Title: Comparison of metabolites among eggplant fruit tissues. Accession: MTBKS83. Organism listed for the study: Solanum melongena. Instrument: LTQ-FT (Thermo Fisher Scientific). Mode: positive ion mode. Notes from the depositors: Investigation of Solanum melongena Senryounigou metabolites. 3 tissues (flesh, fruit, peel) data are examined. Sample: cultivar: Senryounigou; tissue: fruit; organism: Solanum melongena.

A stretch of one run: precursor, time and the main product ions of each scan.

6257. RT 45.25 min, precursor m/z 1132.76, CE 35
1101.46|100, 1102.59|5, 1043.51|4

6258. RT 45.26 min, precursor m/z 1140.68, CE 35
1081.64|100, 1082.65|57, 1121.66|39, 1083.66|25, 1122.64|18, 1123.74|7, 1084.77|5, 1053.66|4, 1010.57|4, 1111.58|4

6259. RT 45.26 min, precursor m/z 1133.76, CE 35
1101.42|100, 1102.50|53, 1043.38|3

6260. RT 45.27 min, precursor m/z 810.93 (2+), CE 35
736.63|100, 680.08|57, 1164.61|20, 737.54|18, 666.09|17, 788.10|17, 1221.57|13, 722.42|12, 680.92|11, 1165.63|11, 1065.56|8, 1222.57|7, 793.08|6, 723.46|6, 793.96|5, 1066.64|5, 788.97|4, 994.49|4, 995.62|3

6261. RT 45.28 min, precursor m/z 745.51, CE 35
573.58|100, 572.79|29, 601.19|29, 694.18|18, 602.60|17, 467.38|14, 601.87|14, 574.70|11, 520.43|10, 603.59|9, 680.65|9, 282.24|9, 313.35|8, 375.41|8, 532.53|8, 415.54|8, 519.49|7, 730.87|6, 701.42|6, 631.50|6, 608.34|5, 503.16|5

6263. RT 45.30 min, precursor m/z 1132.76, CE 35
1101.40|100, 1102.50|4, 1043.43|3

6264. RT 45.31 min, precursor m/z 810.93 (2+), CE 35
736.58|100, 680.09|61, 737.52|20, 722.77|20, 1164.61|19, 788.10|19, 666.11|18, 681.13|13, 1165.60|12, 1065.54|9, 1221.54|8, 793.17|7, 794.30|5, 994.51|5, 1222.60|4, 728.75|3, 439.22|3

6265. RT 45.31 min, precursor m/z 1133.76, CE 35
1101.46|100, 1102.47|44

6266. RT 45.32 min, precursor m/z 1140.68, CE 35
1081.63|100, 1082.68|60, 1121.66|41, 1122.70|27, 1083.64|23, 1123.74|11, 1084.66|9, 1010.61|8, 1053.70|4, 1124.79|4

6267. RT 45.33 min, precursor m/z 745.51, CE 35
573.42|100, 601.61|34, 558.21|15, 572.57|15, 727.97|14, 672.31|13, 727.14|12, 317.39|12, 313.59|9, 600.39|7, 395.43|6, 710.31|6, 685.12|6, 694.06|6, 571.63|6, 588.09|6, 467.44|5, 602.66|5, 335.44|5, 662.38|5, 725.50|5, 470.70|5

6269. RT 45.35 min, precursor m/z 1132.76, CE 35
1101.47|100, 1043.48|5, 1102.42|5

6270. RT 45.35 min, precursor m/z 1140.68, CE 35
1081.63|100, 1082.64|52, 1121.67|38, 1083.63|25, 1122.64|22, 1123.60|6, 1084.66|5, 1010.53|4

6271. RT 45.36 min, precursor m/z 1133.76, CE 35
1101.48|100, 1102.45|49, 1043.33|3

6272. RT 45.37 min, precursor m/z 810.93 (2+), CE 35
680.07|100, 737.09|90, 736.37|86, 1164.69|27, 788.14|22, 666.63|20, 681.11|17, 722.39|17, 723.13|16, 1065.55|15, 665.86|15, 1165.67|13, 1221.63|11, 1066.46|10, 738.07|9, 789.15|9, 1166.63|8, 793.23|8, 1223.58|7, 995.48|7, 1222.64|7, 994.38|7

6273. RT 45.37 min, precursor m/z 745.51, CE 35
573.56|100, 317.47|33, 727.28|29, 519.44|29, 572.49|27, 656.31|22, 600.70|19, 694.34|18, 335.31|16, 726.36|15, 467.22|14, 599.76|14, 601.68|12, 684.82|11, 602.63|11, 415.40|10, 659.55|10, 561.61|10, 709.60|8, 432.06|7, 221.27|7, 472.41|6

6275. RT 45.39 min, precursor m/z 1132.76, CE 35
1101.46|100, 665.38|5, 1043.55|5, 1102.58|4

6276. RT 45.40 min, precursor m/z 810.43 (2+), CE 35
736.59|100, 680.06|63, 722.79|25, 666.05|21, 1164.64|18, 737.60|18, 788.08|16, 681.09|11, 1165.75|11, 793.51|9, 1222.61|7, 667.00|6, 1065.69|6, 1221.42|6, 994.52|5, 728.14|4, 789.06|4, 1066.60|3, 308.36|3

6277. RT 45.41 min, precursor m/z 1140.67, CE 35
1081.61|100, 1082.69|52, 1121.62|40, 1122.63|24, 1083.69|19, 1084.68|7, 1123.67|5, 1010.56|4, 1111.66|3, 1053.73|3, 879.51|3

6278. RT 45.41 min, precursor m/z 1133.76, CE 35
1101.46|100, 1102.58|48, 1043.58|3

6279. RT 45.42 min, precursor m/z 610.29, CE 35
397.29|100, 448.24|98, 449.31|24, 577.33|23, 398.35|20, 195.12|15, 365.21|14, 368.23|12, 436.24|11, 578.38|9, 236.19|8, 396.27|6, 366.35|6, 450.29|4, 592.34|4, 591.42|4, 437.21|3, 395.27|3, 224.29|3, 593.19|3

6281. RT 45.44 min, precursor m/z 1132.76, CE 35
1101.42|100, 1043.38|4, 1102.46|4, 665.33|4

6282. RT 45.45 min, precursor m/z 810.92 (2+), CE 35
736.59|100, 680.07|57, 788.24|18, 737.56|17, 1164.55|16, 666.04|15, 1165.61|12, 722.64|12, 681.00|9, 1221.58|8, 727.73|8, 1065.52|7, 793.73|6, 994.57|5, 681.70|4, 666.86|4, 1066.56|4, 723.65|4, 456.15|4, 792.76|3, 1222.73|3, 308.35|3

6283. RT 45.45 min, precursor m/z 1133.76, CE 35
1101.47|100, 1102.55|50, 1043.51|4

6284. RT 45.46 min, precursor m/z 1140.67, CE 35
1081.63|100, 1082.67|58, 1121.66|37, 1122.61|24, 1083.60|23, 1123.67|11, 1084.73|4, 1124.75|4, 1053.53|3, 1011.51|3, 1054.71|3

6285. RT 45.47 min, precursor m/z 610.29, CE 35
448.29|100, 397.29|88, 449.35|28, 577.34|24, 398.32|20, 195.22|16, 436.18|14, 365.37|13, 396.51|12, 368.33|10, 578.41|9, 236.31|5, 366.33|4, 450.23|4, 369.36|3, 592.37|3

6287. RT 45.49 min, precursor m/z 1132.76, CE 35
1101.43|100, 1102.64|3, 1043.47|3

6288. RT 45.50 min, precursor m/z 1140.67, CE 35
1081.63|100, 1082.63|59, 1121.65|42, 1122.62|21, 1083.58|18, 1123.61|8, 1084.76|5, 1010.57|4

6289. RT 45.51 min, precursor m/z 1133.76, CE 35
1101.48|100, 1102.46|56, 1100.82|4, 1044.62|3

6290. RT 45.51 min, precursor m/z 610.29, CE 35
397.21|100, 448.27|97, 398.29|30, 577.30|26, 449.29|18, 195.09|18, 436.18|15, 365.26|14, 368.24|9, 236.07|7, 366.26|6, 578.38|6, 395.28|5, 592.46|5, 437.26|3, 369.21|3, 434.34|3, 450.34|3

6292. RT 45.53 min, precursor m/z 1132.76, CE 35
1101.47|100, 1102.52|4, 1043.46|3

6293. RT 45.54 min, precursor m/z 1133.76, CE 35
1101.45|100, 1102.45|50

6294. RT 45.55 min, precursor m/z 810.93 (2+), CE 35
737.13|100, 736.34|95, 679.80|51, 680.52|49, 666.08|32, 1164.62|31, 722.55|27, 788.09|26, 1165.59|20, 1065.49|15, 1221.61|15, 793.35|12, 738.03|11, 994.56|11, 1166.57|10, 1222.61|9, 681.45|8, 727.85|7, 667.21|7, 723.64|6, 1066.56|6, 794.46|6

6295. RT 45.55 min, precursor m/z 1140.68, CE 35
1081.62|100, 1082.66|47, 1121.67|34, 1083.65|25, 1122.76|19, 1123.77|7, 1084.78|6, 1011.59|5, 1053.58|3, 1010.58|3

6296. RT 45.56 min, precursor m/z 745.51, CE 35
573.57|100, 572.44|30, 693.96|29, 602.64|29, 600.48|26, 727.43|25, 656.86|25, 467.38|21, 317.39|19, 601.54|19, 615.62|15, 468.35|14, 587.78|13, 726.28|13, 351.42|11, 581.41|9, 604.39|7, 619.29|6, 418.14|6, 512.78|6, 529.72|6, 340.61|5

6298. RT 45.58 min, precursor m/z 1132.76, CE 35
1101.42|100

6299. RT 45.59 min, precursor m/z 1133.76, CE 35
1101.46|100, 1102.49|54

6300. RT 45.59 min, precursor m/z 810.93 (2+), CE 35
736.60|100, 680.58|37, 679.86|35, 737.68|23, 1164.56|22, 666.18|18, 788.23|16, 1165.66|12, 723.15|10, 793.26|10, 1065.46|9, 1222.62|8, 1221.60|8, 727.77|7, 722.40|6, 1066.53|5, 1223.68|5, 681.56|4, 308.26|4, 1166.63|3, 667.04|3, 679.23|3

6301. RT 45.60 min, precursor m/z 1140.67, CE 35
1081.60|100, 1082.68|60, 1121.64|41, 1083.64|27, 1122.72|26, 1123.75|9, 1084.69|7, 1053.48|4, 1010.72|3, 1011.78|3, 1111.80|3

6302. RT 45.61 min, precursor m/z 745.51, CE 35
573.69|100, 727.25|42, 601.35|22, 656.30|17, 602.52|17, 572.23|14, 575.63|12, 726.17|11, 688.17|10, 600.42|9, 711.50|8, 415.11|8, 564.46|6, 282.13|6, 469.41|5, 317.55|5, 489.53|5, 267.43|5, 713.22|5, 585.85|5, 658.57|4, 603.68|4

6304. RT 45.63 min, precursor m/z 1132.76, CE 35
1101.45|100, 1102.41|4

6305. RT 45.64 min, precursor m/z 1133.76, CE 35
1101.50|100, 1102.50|53

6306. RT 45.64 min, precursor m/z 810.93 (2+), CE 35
736.65|100, 679.85|33, 680.56|32, 1164.57|20, 737.60|20, 788.05|15, 1165.53|13, 665.89|12, 666.60|11, 723.14|11, 722.43|9, 1065.53|8, 727.91|7, 1221.66|7, 1222.61|6, 789.03|6, 793.12|5, 793.83|5, 1166.60|5, 681.41|4, 994.62|4, 995.74|4

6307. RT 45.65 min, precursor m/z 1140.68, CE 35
1081.62|100, 1082.64|61, 1121.68|33, 1083.60|23, 1122.70|21, 1123.60|9, 1084.69|8, 1010.68|4, 1053.66|4, 1011.85|3

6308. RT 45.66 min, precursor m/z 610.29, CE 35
448.31|100, 397.30|90, 577.26|25, 449.26|23, 398.29|21, 195.11|16, 365.20|12, 436.30|10, 368.38|10, 396.48|10, 236.12|9, 578.35|7, 450.27|5, 395.30|4, 366.29|4, 591.59|3

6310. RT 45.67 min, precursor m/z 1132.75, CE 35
1101.49|100, 1102.52|5

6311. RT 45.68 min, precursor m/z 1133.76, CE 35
1101.47|100, 1102.60|41

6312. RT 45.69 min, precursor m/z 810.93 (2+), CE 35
736.64|100, 679.90|43, 680.55|39, 737.48|25, 1164.63|24, 788.07|19, 666.11|17, 1165.61|16, 722.46|13, 793.24|13, 723.23|11, 1221.64|11, 727.71|10, 1065.49|9, 666.92|6, 738.11|6, 994.54|6, 995.54|5, 1166.57|4, 308.25|4, 1066.65|4, 1222.70|4

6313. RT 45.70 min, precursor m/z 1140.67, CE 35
1081.61|100, 1082.62|71, 1121.66|35, 1083.62|24, 1122.67|24, 1123.79|10, 1053.58|8, 1084.66|6, 1111.67|5, 1010.65|4, 1054.59|3

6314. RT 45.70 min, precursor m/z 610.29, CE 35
397.25|100, 448.30|94, 449.36|26, 398.29|25, 577.28|24, 195.12|14, 436.25|14, 368.28|12, 365.24|11, 236.29|9, 578.35|8, 450.39|6, 592.35|5, 366.29|5, 395.37|4, 434.24|4, 399.41|3, 579.43|3, 369.31|3

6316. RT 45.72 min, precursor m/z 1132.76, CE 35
1101.48|100, 1102.56|6, 665.34|5

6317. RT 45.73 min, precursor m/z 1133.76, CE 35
1101.45|100, 1102.49|53

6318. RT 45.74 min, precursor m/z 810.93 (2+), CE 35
736.60|100, 680.06|69, 737.55|29, 1164.58|25, 722.63|24, 788.23|22, 666.12|16, 1165.60|12, 793.23|11, 1065.59|10, 680.95|10, 727.76|7, 723.64|6, 1221.67|6, 667.01|6, 789.19|5, 1222.58|5, 994.57|5, 1223.70|5, 1066.57|4, 794.24|3, 1166.61|3

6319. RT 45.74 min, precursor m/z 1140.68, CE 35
1081.68|100, 1082.63|59, 1121.66|33, 1083.63|26, 1122.66|20, 1123.70|10, 1053.61|5, 1084.81|5, 1111.71|3

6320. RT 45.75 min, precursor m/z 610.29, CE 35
448.27|100, 397.27|98, 449.26|24, 577.26|23, 398.34|23, 195.13|21, 365.34|13, 368.24|12, 436.20|11, 396.41|10, 578.34|8, 236.12|8, 450.20|6, 395.33|5, 413.39|4, 366.28|3, 381.27|3, 591.25|3

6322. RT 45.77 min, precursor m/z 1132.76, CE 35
1101.44|100, 1102.67|4, 1043.59|3

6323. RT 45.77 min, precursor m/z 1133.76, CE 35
1101.43|100, 1102.50|41, 1044.53|3, 1043.41|3

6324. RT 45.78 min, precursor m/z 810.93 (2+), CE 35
736.65|100, 680.10|56, 722.60|27, 1164.58|22, 737.59|18, 788.15|18, 1165.60|13, 666.54|12, 1065.57|10, 681.04|9, 1221.59|8, 665.77|8, 728.16|7, 1222.66|7, 793.20|7, 789.41|6, 1066.59|6, 1166.57|5, 671.08|4, 308.32|4, 994.59|4, 794.08|4

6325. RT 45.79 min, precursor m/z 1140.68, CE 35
1081.69|100, 1082.67|59, 1121.69|48, 1083.74|25, 1122.66|24, 1123.70|8, 1010.56|6, 1084.80|6, 1081.06|5, 1111.59|4, 1054.75|4, 1124.79|3, 1011.51|3

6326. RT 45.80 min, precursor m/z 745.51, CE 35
573.58|100, 601.49|32, 572.87|12, 658.36|9, 335.31|9, 607.76|9, 710.21|8, 317.55|8, 515.48|8, 603.49|8, 443.48|7, 600.32|6, 726.42|6, 727.23|6, 566.30|6, 695.97|5, 376.36|5, 353.35|5, 558.34|4, 631.52|4, 694.31|4, 628.42|4

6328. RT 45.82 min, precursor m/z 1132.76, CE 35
1101.46|100, 1102.44|6, 1043.47|4
